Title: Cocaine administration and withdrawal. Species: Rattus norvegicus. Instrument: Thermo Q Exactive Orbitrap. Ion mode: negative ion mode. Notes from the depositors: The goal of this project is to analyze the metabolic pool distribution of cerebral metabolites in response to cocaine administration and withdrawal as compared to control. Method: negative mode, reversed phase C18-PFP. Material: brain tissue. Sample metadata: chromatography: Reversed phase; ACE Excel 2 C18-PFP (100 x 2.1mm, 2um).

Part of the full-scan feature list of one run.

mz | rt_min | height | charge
271.2 | 2.61 | 2.0e4 | -
851.2 | 2.61 | 1.5e4 | 1
500.3 | 2.61 | 7.8e3 | -
214.1 | 2.61 | 5.9e3 | -
943.8 | 2.61 | 5.7e3 | -
592.7 | 2.61 | 5.9e3 | -
987.6 | 2.61 | 5.6e3 | -
288.2 | 2.62 | 1.3e4 | -
572.2 | 2.62 | 7.2e3 | -
789.9 | 2.62 | 5.7e3 | -
751.1 | 2.63 | 3.7e4 | 1
869.9 | 2.63 | 1.5e4 | -
869.0 | 2.63 | 8.4e3 | -
761.9 | 2.63 | 6.7e3 | -
837.6 | 2.63 | 6.0e3 | 1
815.1 | 2.63 | 5.6e3 | -
194.1 | 2.64 | 3.1e4 | -
755.0 | 2.64 | 2.6e4 | 1
751.6 | 2.64 | 1.8e4 | -
411.2 | 2.64 | 1.5e4 | 1
801.1 | 2.64 | 7.9e3 | -
804.1 | 2.64 | 7.2e3 | -
803.3 | 2.64 | 6.8e3 | -
804.8 | 2.64 | 6.7e3 | 1
925.3 | 2.65 | 5.6e3 | -
766.7 | 2.65 | 5.4e3 | -
503.1 | 2.65 | 5.3e3 | -
208.1 | 2.65 | 5.3e3 | -
878.7 | 2.65 | 7.3e3 | -
793.2 | 2.65 | 6.2e3 | -
600.2 | 2.65 | 5.6e3 | -
886.6 | 2.66 | 1.0e4 | 1
241.2 | 2.66 | 7.3e3 | -
887.2 | 2.67 | 1.1e4 | -
886.3 | 2.68 | 7.0e3 | -
337.1 | 2.68 | 5.9e3 | -
780.0 | 2.68 | 5.6e3 | -
424.1 | 2.68 | 3.3e4 | 1
271.1 | 2.68 | 1.9e4 | 1
924.1 | 2.68 | 5.7e3 | -
